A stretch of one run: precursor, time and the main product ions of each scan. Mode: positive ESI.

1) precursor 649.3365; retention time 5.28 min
#            m/e          Abund
--------------------------------------
1            649.3411     1.00
2            647.3453     0.74
3            647.3865     0.49
4            249.1100     0.41
5            269.1347     0.39
6            363.2061     0.39
7            335.2132     0.35
8            207.1396     0.33
9            331.1944     0.31
10           165.0909     0.31
11           265.0826     0.31
12           107.0848     0.30
13           237.1664     0.30
14           155.0887     0.30

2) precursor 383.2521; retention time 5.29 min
#            m/e          Abund
--------------------------------------
1            165.0903     1.00
2            193.1227     0.34
3            245.1895     0.22
4            123.0445     0.20
5            131.0865     0.20
6            217.1121     0.14
7            189.1245     0.13
8            381.1991     0.13
9            257.2032     0.13
10           151.1122     0.13
11           148.0562     0.12
12           291.2052     0.12
13           293.1914     0.12
14           164.0720     0.12

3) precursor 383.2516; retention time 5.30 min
#            m/e          Abund
--------------------------------------
1            165.0909     1.00
2            263.2008     0.32
3            245.1883     0.22
4            193.1197     0.19
5            261.1492     0.17
6            105.0662     0.17
7            170.0867     0.17
8            212.1103     0.16
9            123.1282     0.16
10           217.1210     0.15
11           149.0986     0.15
12           99.1161      0.14
13           121.0619     0.14
14           107.0885     0.14

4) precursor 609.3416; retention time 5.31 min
#            m/e          Abund
--------------------------------------
1            337.1050     1.00
2            293.1732     0.57
3            338.1017     0.49
4            607.3076     0.44
5            293.2039     0.30
6            107.0858     0.25
7            435.2772     0.24
8            435.1924     0.21
9            421.2169     0.19
10           116.9403     0.18
11           136.1167     0.18
12           111.0677     0.18
13           168.9992     0.17
14           127.0752     0.17

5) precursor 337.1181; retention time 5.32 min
#            m/e          Abund
--------------------------------------
1            160.9886     1.00
2            149.0617     0.92
3            105.0487     0.88
4            105.0326     0.69
5            122.1408     0.45
6            164.0594     0.42
7            164.9777     0.41
8            178.9982     0.40
9            162.9838     0.39
10           165.9887     0.39
11           127.0708     0.38
12           242.0455     0.37
13           247.0803     0.36
14           165.0134     0.36

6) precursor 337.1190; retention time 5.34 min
#            m/e          Abund
--------------------------------------
1            105.0339     1.00
2            197.0137     0.57
3            160.9905     0.40
4            178.9998     0.35
5            149.0616     0.27
6            149.0985     0.27
7            313.1678     0.26
8            150.0836     0.25
9            105.0711     0.24
10           307.8625     0.24
11           173.1137     0.24
12           191.1015     0.22
13           95.1223      0.22
14           211.1266     0.22

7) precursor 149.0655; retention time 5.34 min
#            m/e          Abund
--------------------------------------
1            105.0326     1.00
2            106.0345     0.18
3            61.8873      0.09
4            69.0134      0.08
5            93.0756      0.08
6            48.8969      0.06
7            53.9041      0.05
8            107.9959     0.04
9            61.9577      0.04

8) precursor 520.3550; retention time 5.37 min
#            m/e          Abund
--------------------------------------
1            184.0735     1.00
2            124.9997     0.30
3            185.0746     0.17
4            517.3172     0.10
5            121.0983     0.09
6            501.3195     0.09
7            281.1736     0.09
8            265.1769     0.09
9            405.1845     0.08
10           337.1001     0.07
11           159.1140     0.07
12           518.3158     0.06
13           209.1174     0.06
14           217.1442     0.06

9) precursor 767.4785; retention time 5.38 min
#            m/e          Abund
--------------------------------------
1            353.2307     1.00
2            107.0838     0.93
3            579.3457     0.86
4            437.2148     0.72
5            227.1257     0.69
6            765.4339     0.61
7            411.2389     0.55
8            121.1004     0.52
9            211.0956     0.43
10           749.4455     0.42
11           381.2313     0.41
12           309.1651     0.40
13           580.3552     0.40
14           583.3218     0.39

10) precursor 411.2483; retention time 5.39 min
#            m/e          Abund
--------------------------------------
1            147.0802     1.00
2            245.0711     0.74
3            133.0599     0.72
4            158.0731     0.66
5            168.0852     0.65
6            163.1004     0.62
7            163.1588     0.61
8            105.0694     0.56
9            125.1021     0.56
10           155.1391     0.56
11           176.1567     0.56
12           125.0589     0.55
13           140.9994     0.54
14           221.1272     0.54

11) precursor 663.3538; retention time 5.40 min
#            m/e          Abund
--------------------------------------
1            249.1088     1.00
2            475.2260     0.95
3            476.2321     0.49
4            349.2064     0.30
5            437.2155     0.29
6            211.0975     0.28
7            661.4033     0.26
8            163.1118     0.24
9            250.1102     0.22
10           125.0969     0.22
11           135.1169     0.18
12           219.1444     0.16
13           377.1988     0.16
14           351.2108     0.15

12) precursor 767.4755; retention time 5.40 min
#            m/e          Abund
--------------------------------------
1            765.4543     1.00
2            211.0927     0.94
3            579.3533     0.92
4            437.2121     0.88
5            411.2346     0.63
6            577.3432     0.59
7            121.1055     0.56
8            227.1259     0.54
9            765.4221     0.54
10           141.0906     0.53
11           581.3543     0.51
12           580.3494     0.48
13           319.1148     0.47
14           109.0639     0.45

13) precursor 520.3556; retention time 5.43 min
#            m/e          Abund
--------------------------------------
1            184.0734     1.00
2            124.9993     0.34
3            104.1068     0.15
4            166.0610     0.06
5            185.0762     0.06
6            502.3279     0.04
7            518.3192     0.03
8            258.1114     0.02
9            186.0785     0.02
10           337.2724     0.02
11           109.1025     0.02
12           517.3074     0.02

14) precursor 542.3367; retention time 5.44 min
#            m/e          Abund
--------------------------------------
1            483.2473     1.00
2            119.0841     0.33
3            293.2108     0.30
4            484.2542     0.29
5            107.0829     0.24
6            135.1224     0.24
7            540.3580     0.22
8            145.1010     0.21
9            146.9822     0.20
10           104.1083     0.20
11           318.1825     0.19
12           177.0845     0.17
13           487.3474     0.17
14           382.1451     0.16

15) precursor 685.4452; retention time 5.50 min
#            m/e          Abund
--------------------------------------
1            683.3799     1.00
2            161.0928     0.69
3            683.3217     0.69
4            189.1274     0.61
5            373.1924     0.57
6            429.2245     0.56
7            159.0791     0.55
8            407.2932     0.52
9            259.1653     0.47
10           683.4575     0.45
11           417.2664     0.45
12           227.1322     0.44
13           291.1895     0.43
14           598.3445     0.43

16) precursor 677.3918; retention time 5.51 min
#            m/e          Abund
--------------------------------------
1            515.3181     1.00
2            145.1005     0.69
3            675.4032     0.66
4            347.1004     0.44
5            519.2958     0.41
6            403.2625     0.41
7            171.1143     0.40
8            337.1886     0.39
9            563.3401     0.37
10           449.2577     0.37
11           516.3202     0.36
12           159.1153     0.35
13           275.2093     0.33
14           453.2419     0.32

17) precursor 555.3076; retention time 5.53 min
#            m/e          Abund
--------------------------------------
1            155.0092     1.00
2            98.9820      0.56
3            153.0927     0.41
4            553.3378     0.41
5            125.0944     0.35
6            237.1451     0.26
7            95.0834      0.23
8            193.1231     0.23
9            147.1190     0.20
10           249.1490     0.19
11           313.2724     0.19
12           245.1338     0.18
13           165.0875     0.18
14           277.2076     0.17

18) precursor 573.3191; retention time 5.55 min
#            m/e          Abund
--------------------------------------
1            313.2746     1.00
2            98.9830      0.23
3            155.0105     0.22
4            314.2768     0.20
5            239.2376     0.14
6            157.0848     0.11
7            570.3836     0.09
8            240.2360     0.08
9            145.1015     0.08
10           95.0862      0.07
11           125.1000     0.07
12           307.1424     0.07
13           171.1052     0.07
14           333.2053     0.07

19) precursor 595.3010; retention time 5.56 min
#            m/e          Abund
--------------------------------------
1            593.3276     1.00
2            313.2733     0.61
3            283.0174     0.42
4            433.2372     0.33
5            415.2281     0.29
6            423.2402     0.29
7            141.0916     0.25
8            595.2958     0.25
9            337.2502     0.24
10           209.0825     0.23
11           593.4303     0.21
12           265.0086     0.21
13           176.9932     0.21
14           235.1345     0.20

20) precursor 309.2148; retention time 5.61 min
#            m/e          Abund
--------------------------------------
1            193.1223     1.00
2            123.0434     0.49
3            165.0916     0.32
4            194.1232     0.19
5            125.0191     0.13
6            109.0298     0.11
7            179.1105     0.11
8            103.0537     0.09
9            144.0263     0.08
10           203.0571     0.08
11           176.1147     0.07
12           291.9468     0.07
13           128.0613     0.07
14           95.0486      0.07

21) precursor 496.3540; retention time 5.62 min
#            m/e          Abund
--------------------------------------
1            184.0739     1.00
2            124.9997     0.34
3            104.1076     0.18
4            185.0766     0.11
5            98.9848      0.05
6            478.3343     0.04
7            166.0628     0.04
8            313.2748     0.04
9            126.0017     0.02

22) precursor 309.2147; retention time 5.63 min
#            m/e          Abund
--------------------------------------
1            165.0909     1.00
2            166.0963     0.16
3            109.0270     0.12
4            193.1181     0.12
5            123.0437     0.09
6            263.2012     0.07
7            227.1818     0.07
8            179.1059     0.05
9            177.1333     0.04
10           180.1381     0.04
11           191.1116     0.04
12           147.1165     0.03
13           91.0537      0.03
14           135.0464     0.03

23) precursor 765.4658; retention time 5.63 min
#            m/e          Abund
--------------------------------------
1            763.4210     1.00
2            437.2178     0.66
3            761.3749     0.62
4            762.4158     0.54
5            761.4356     0.54
6            171.1194     0.53
7            107.0865     0.43
8            126.1020     0.43
9            409.2137     0.43
10           179.1065     0.42
11           299.1704     0.41
12           193.1257     0.39
13           154.0587     0.38
14           353.2252     0.38

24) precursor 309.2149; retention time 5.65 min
#            m/e          Abund
--------------------------------------
1            165.0910     1.00
2            109.0275     0.18
3            109.1007     0.12
4            193.1202     0.12
5            166.0914     0.11
6            123.0457     0.09
7            247.2052     0.08
8            66.0378      0.07
9            111.0376     0.07
10           151.1110     0.07
11           110.0327     0.07
12           132.0845     0.07
13           167.0401     0.07
14           273.1881     0.07

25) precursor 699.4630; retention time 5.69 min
#            m/e          Abund
--------------------------------------
1            511.3404     1.00
2            697.4274     0.97
3            695.3923     0.71
4            681.4309     0.54
5            696.4349     0.54
6            359.1791     0.53
7            171.1012     0.51
8            357.2138     0.49
9            123.0788     0.49
10           133.1000     0.48
11           682.4290     0.48
12           173.1425     0.47
13           475.2344     0.44
14           111.0824     0.43

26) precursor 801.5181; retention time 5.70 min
#            m/e          Abund
--------------------------------------
1            799.4518     1.00
2            441.2001     0.50
3            517.2975     0.50
4            468.2326     0.45
5            407.1993     0.45
6            399.2206     0.43
7            161.0524     0.42
8            227.1278     0.40
9            265.1410     0.40
10           333.2008     0.39
11           337.2717     0.39
12           491.3280     0.39
13           349.1880     0.38
14           717.3971     0.37

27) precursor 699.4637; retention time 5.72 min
#            m/e          Abund
--------------------------------------
1            511.3400     1.00
2            697.4197     0.84
3            512.3397     0.50
4            227.1282     0.49
5            681.4343     0.49
6            583.3024     0.36
7            175.0718     0.34
8            696.3998     0.34
9            491.3197     0.29
10           249.1403     0.27
11           375.2145     0.27
12           509.2578     0.27
13           167.1030     0.26
14           293.1916     0.26

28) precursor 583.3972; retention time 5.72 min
#            m/e          Abund
--------------------------------------
1            581.3472     1.00
2            105.0691     0.34
3            245.1461     0.34
4            147.0755     0.30
5            267.1163     0.30
6            303.1529     0.26
7            207.0997     0.25
8            580.3839     0.25
9            396.2771     0.24
10           293.2104     0.23
11           344.6840     0.22
12           106.8746     0.22
13           187.0829     0.22
14           227.1680     0.22

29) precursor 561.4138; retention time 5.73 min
#            m/e          Abund
--------------------------------------
1            559.3251     1.00
2            345.2038     0.87
3            125.0981     0.79
4            447.2613     0.72
5            245.1386     0.69
6            559.3659     0.55
7            545.3556     0.54
8            193.1182     0.48
9            171.0995     0.42
10           421.2691     0.39
11           445.2693     0.38
12           375.2049     0.37
13           293.2075     0.37
14           363.2185     0.37

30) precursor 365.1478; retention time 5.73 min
#            m/e          Abund
--------------------------------------
1            163.0715     1.00
2            105.0358     0.60
3            106.0395     0.54
4            192.1310     0.53
5            195.0306     0.53
6            213.0729     0.53
7            149.0597     0.49
8            359.0710     0.49
9            239.1091     0.47
10           52.0084      0.46
11           179.1413     0.46
12           279.0581     0.43
13           120.0598     0.42
14           145.0974     0.42

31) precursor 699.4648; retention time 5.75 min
#            m/e          Abund
--------------------------------------
1            365.1352     1.00
2            697.4271     0.72
3            695.4313     0.45
4            682.4362     0.44
5            511.3449     0.43
6            335.1808     0.38
7            366.1363     0.38
8            228.1404     0.34
9            513.3488     0.34
10           209.1268     0.34
11           359.2185     0.34
12           361.1909     0.34
13           233.0775     0.33
14           337.2019     0.33

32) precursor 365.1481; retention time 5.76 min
#            m/e          Abund
--------------------------------------
1            363.2075     1.00
2            138.0422     0.71
3            167.0711     0.70
4            165.0900     0.68
5            105.0731     0.65
6            120.9437     0.65
7            161.0953     0.62
8            260.2100     0.61
9            166.0547     0.60
10           336.7081     0.60
11           161.1307     0.58
12           250.0556     0.58
13           243.0946     0.57
14           217.1620     0.56

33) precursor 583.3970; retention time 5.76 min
#            m/e          Abund
--------------------------------------
1            581.3666     1.00
2            209.0939     0.23
3            580.3655     0.17
4            365.1387     0.16
5            161.0953     0.13
6            367.1346     0.12
7            171.1061     0.12
8            140.0777     0.11
9            209.1406     0.11
10           110.0599     0.11
11           151.0524     0.11
12           213.0323     0.11
13           419.2776     0.10
14           90.0218      0.10

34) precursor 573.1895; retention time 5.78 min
#            m/e          Abund
--------------------------------------
1            381.0930     1.00
2            191.1374     0.53
3            172.1124     0.50
4            235.0800     0.49
5            91.0521      0.45
6            452.1422     0.45
7            365.1312     0.40
8            451.1433     0.40
9            165.0916     0.40
10           147.0853     0.38
11           333.2014     0.37
12           473.2451     0.37
13           221.1511     0.37
14           309.1747     0.37

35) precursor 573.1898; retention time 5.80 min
#            m/e          Abund
--------------------------------------
1            233.0756     1.00
2            571.3270     0.80
3            381.0999     0.71
4            227.1263     0.70
5            401.2519     0.59
6            193.1211     0.50
7            162.0737     0.48
8            95.0487      0.47
9            199.1486     0.47
10           349.1920     0.47
11           501.3145     0.47
12           571.3901     0.47
13           291.1988     0.44
14           293.7369     0.44

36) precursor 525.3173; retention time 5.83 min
#            m/e          Abund
--------------------------------------
1            523.3230     1.00
2            95.0487      0.89
3            145.0999     0.79
4            335.1738     0.67
5            337.1981     0.61
6            505.3058     0.56
7            171.1019     0.53
8            522.3062     0.52
9            105.0703     0.51
10           184.0734     0.49
11           223.1375     0.49
12           225.1078     0.49
13           289.1470     0.49
14           455.2374     0.49

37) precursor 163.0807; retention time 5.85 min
#            m/e          Abund
--------------------------------------
1            105.0338     1.00
2            59.0820      0.08
3            106.0332     0.07
4            106.9179     0.06

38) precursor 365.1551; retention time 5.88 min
#            m/e          Abund
--------------------------------------
1            105.0330     1.00
2            243.1009     0.99
3            163.0757     0.25
4            106.0346     0.22
5            83.0328      0.16
6            115.1303     0.13
7            47.9945      0.13
8            155.1121     0.13
9            124.9835     0.12
10           159.1177     0.12
11           323.0599     0.12
12           327.1115     0.12
13           333.1382     0.12
14           168.1267     0.12

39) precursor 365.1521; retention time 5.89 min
#            m/e          Abund
--------------------------------------
1            105.0327     1.00
2            243.0989     0.80
3            244.1034     0.38
4            243.1283     0.29
5            117.0694     0.25
6            163.0739     0.24
7            204.1780     0.21
8            93.0699      0.16
9            109.1044     0.14
10           118.9749     0.14
11           252.1608     0.14
12           77.0436      0.13
13           93.0450      0.13
14           106.0437     0.13

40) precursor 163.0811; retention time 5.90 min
#            m/e          Abund
--------------------------------------
1            105.0339     1.00
2            106.0381     0.25
3            91.0531      0.09
4            106.9796     0.06
5            106.9096     0.05

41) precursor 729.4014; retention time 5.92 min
#            m/e          Abund
--------------------------------------
1            469.3503     1.00
2            157.0869     0.41
3            365.1376     0.26
4            470.3579     0.25
5            227.1276     0.25
6            727.4375     0.23
7            228.1314     0.20
8            213.1150     0.18
9            397.2429     0.18
10           171.1024     0.15
11           229.1267     0.15
12           416.2356     0.14
13           389.2263     0.13
14           391.2441     0.13

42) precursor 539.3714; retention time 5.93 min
#            m/e          Abund
--------------------------------------
1            537.3307     1.00
2            536.3571     0.66
3            366.1358     0.60
4            363.2512     0.53
5            125.0970     0.51
6            173.0947     0.51
7            311.2472     0.47
8            111.0804     0.42
9            125.0592     0.42
10           196.1015     0.38
11           227.1250     0.38
12           105.0724     0.36
13           182.0973     0.35
14           180.1116     0.34

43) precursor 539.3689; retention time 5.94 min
#            m/e          Abund
--------------------------------------
1            537.3286     1.00
2            365.1387     0.57
3            184.0722     0.47
4            84.9024      0.43
5            149.1005     0.39
6            96.0888      0.36
7            153.1272     0.34
8            209.0787     0.34
9            91.1120      0.34
10           107.0927     0.34
11           125.1014     0.34
12           376.2286     0.31
13           523.3311     0.31
14           137.1303     0.31

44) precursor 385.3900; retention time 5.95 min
#            m/e          Abund
--------------------------------------
1            324.3258     1.00
2            325.3286     0.46
3            289.1843     0.16
4            117.0695     0.15
5            93.0757      0.15
6            135.0794     0.14
7            190.0585     0.13
8            111.0469     0.13
9            356.1306     0.13
10           233.1628     0.13
11           160.0522     0.13
12           343.2165     0.12
13           223.0479     0.12
14           277.2111     0.12

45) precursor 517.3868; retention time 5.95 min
#            m/e          Abund
--------------------------------------
1            227.1311     1.00
2            311.2591     0.61
3            171.1072     0.55
4            481.3532     0.53
5            246.1380     0.48
6            228.1269     0.47
7            245.1365     0.46
8            515.3030     0.44
9            107.0840     0.40
10           482.3543     0.33
11           149.1340     0.30
12           401.2400     0.30
13           175.0423     0.27
14           499.3648     0.27

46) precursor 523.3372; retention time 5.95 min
#            m/e          Abund
--------------------------------------
1            521.3348     1.00
2            107.0856     0.85
3            121.1013     0.82
4            521.2988     0.81
5            165.0903     0.79
6            333.2062     0.70
7            149.0939     0.64
8            520.3291     0.64
9            185.1585     0.52
10           193.1198     0.49
11           171.0400     0.48
12           507.3301     0.48
13           94.0683      0.47
14           168.0958     0.46

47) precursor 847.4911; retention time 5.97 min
#            m/e          Abund
--------------------------------------
1            591.2222     1.00
2            429.1670     0.76
3            685.4102     0.65
4            845.4857     0.51
5            227.1298     0.45
6            347.0941     0.42
7            659.3602     0.41
8            365.1241     0.40
9            808.0018     0.38
10           592.2192     0.35
11           551.2787     0.32
12           405.1306     0.32
13           365.1493     0.31
14           125.0939     0.27

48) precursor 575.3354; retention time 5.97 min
#            m/e          Abund
--------------------------------------
1            573.3293     1.00
2            209.0744     0.87
3            391.2109     0.85
4            365.1361     0.80
5            417.2184     0.69
6            331.1869     0.69
7            435.2118     0.67
8            573.3864     0.63
9            227.1303     0.62
10           125.0923     0.60
11           333.2016     0.56
12           419.2394     0.53
13           393.2334     0.44
14           559.3524     0.43

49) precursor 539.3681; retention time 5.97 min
#            m/e          Abund
--------------------------------------
1            537.3362     1.00
2            536.3384     0.51
3            211.0968     0.48
4            247.1369     0.48
5            245.1431     0.47
6            267.1151     0.41
7            149.0975     0.40
8            227.1302     0.40
9            293.2088     0.37
10           125.0925     0.31
11           176.1517     0.30
12           227.0633     0.30
13           372.1625     0.29
14           177.0925     0.27

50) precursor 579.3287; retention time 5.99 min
#            m/e          Abund
--------------------------------------
1            577.3299     1.00
2            393.2179     0.76
3            576.3185     0.76
4            249.1457     0.40
5            227.1308     0.38
6            435.1969     0.36
7            576.3768     0.34
8            283.1551     0.34
9            437.2431     0.34
10           337.1754     0.33
11           269.1422     0.33
12           209.0768     0.28
13           362.0240     0.28
14           163.1075     0.28

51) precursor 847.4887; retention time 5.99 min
#            m/e          Abund
--------------------------------------
1            809.0117     1.00
2            845.5039     0.83
3            659.3657     0.75
4            808.0063     0.70
5            660.3557     0.69
6            844.5023     0.66
7            405.1355     0.58
8            551.3527     0.56
9            335.1860     0.54
10           591.2269     0.54
11           505.2403     0.48
12           121.0969     0.47
13           676.0139     0.47
14           380.6618     0.46

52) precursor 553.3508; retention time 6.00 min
#            m/e          Abund
--------------------------------------
1            165.0909     1.00
2            551.3482     0.76
3            365.2249     0.46
4            291.1914     0.42
5            193.1239     0.41
6            245.1423     0.36
7            185.1314     0.34
8            227.1256     0.33
9            189.1078     0.29
10           393.2262     0.27
11           535.3381     0.27
12           211.0966     0.27
13           107.0465     0.26
14           125.1037     0.25

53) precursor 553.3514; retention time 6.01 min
#            m/e          Abund
--------------------------------------
1            165.0915     1.00
2            551.3136     0.65
3            551.3594     0.60
4            125.0946     0.44
5            291.1956     0.40
6            365.2233     0.40
7            409.2215     0.38
8            107.0844     0.35
9            227.1263     0.35
10           109.1013     0.32
11           185.1286     0.32
12           533.3372     0.32
13           193.1205     0.30
14           171.1030     0.30

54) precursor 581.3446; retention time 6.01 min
#            m/e          Abund
--------------------------------------
1            579.3123     1.00
2            393.2260     0.40
3            578.3630     0.30
4            227.1250     0.23
5            391.2118     0.20
6            211.0922     0.17
7            578.8606     0.17
8            437.2167     0.13
9            249.1146     0.13
10           125.0970     0.12
11           209.0802     0.12
12           171.0995     0.11
13           438.2259     0.10
14           394.2355     0.10

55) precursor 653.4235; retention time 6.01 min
#            m/e          Abund
--------------------------------------
1            184.0731     1.00
2            651.4106     0.37
3            651.9090     0.32
4            124.9987     0.24
5            465.2952     0.23
6            650.4418     0.13
7            211.0921     0.11
8            133.1007     0.10
9            496.3311     0.10
10           189.0946     0.10
11           367.1891     0.10
12           466.2947     0.09
13           171.1168     0.09
14           435.3312     0.09

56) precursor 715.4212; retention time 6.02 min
#            m/e          Abund
--------------------------------------
1            455.3762     1.00
2            713.4227     0.79
3            456.3767     0.51
4            249.1141     0.36
5            371.2912     0.36
6            135.1158     0.35
7            143.1113     0.34
8            403.2473     0.33
9            371.1866     0.31
10           469.2518     0.31
11           711.4285     0.30
12           314.2828     0.30
13           227.1231     0.28
14           313.2759     0.27

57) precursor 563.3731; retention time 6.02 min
#            m/e          Abund
--------------------------------------
1            561.3404     1.00
2            372.2464     0.49
3            227.1254     0.47
4            228.1320     0.37
5            371.2422     0.31
6            171.1019     0.29
7            125.0955     0.27
8            398.2266     0.25
9            283.2216     0.24
10           399.2284     0.23
11           543.3393     0.22
12           416.2303     0.21
13           373.2520     0.19
14           267.1555     0.17

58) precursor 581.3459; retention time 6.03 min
#            m/e          Abund
--------------------------------------
1            301.1411     1.00
2            302.1453     0.19
3            579.3157     0.18
4            393.2212     0.17
5            211.0927     0.11
6            437.2155     0.08
7            394.2244     0.07
8            171.1001     0.06
9            125.0940     0.06
10           391.2081     0.04
11           227.1319     0.04
12           395.2298     0.03
13           578.3369     0.03
14           371.2419     0.03

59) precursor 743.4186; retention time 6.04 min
#            m/e          Abund
--------------------------------------
1            483.3672     1.00
2            171.1003     0.34
3            484.3689     0.32
4            125.0953     0.17
5            227.1247     0.15
6            313.2770     0.09
7            189.1104     0.08
8            109.0999     0.06
9            143.1040     0.06
10           97.1003      0.05
11           107.0850     0.05
12           465.3105     0.04
13           245.1429     0.04
14           485.3748     0.04

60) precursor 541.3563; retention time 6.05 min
#            m/e          Abund
--------------------------------------
1            261.1088     1.00
2            539.3506     0.96
3            301.1407     0.41
4            538.3332     0.31
5            267.1573     0.24
6            265.1445     0.20
7            262.1122     0.18
8            261.1473     0.12
9            339.1940     0.11
10           539.2661     0.10
11           125.0977     0.10
12           211.0942     0.09
13           171.1006     0.09
14           267.1158     0.09

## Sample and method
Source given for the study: LapTop
Instrument: maXis
Study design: 47 runs from 96-well plate positions, measured on a maXis instrument.
Data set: LapTop v2
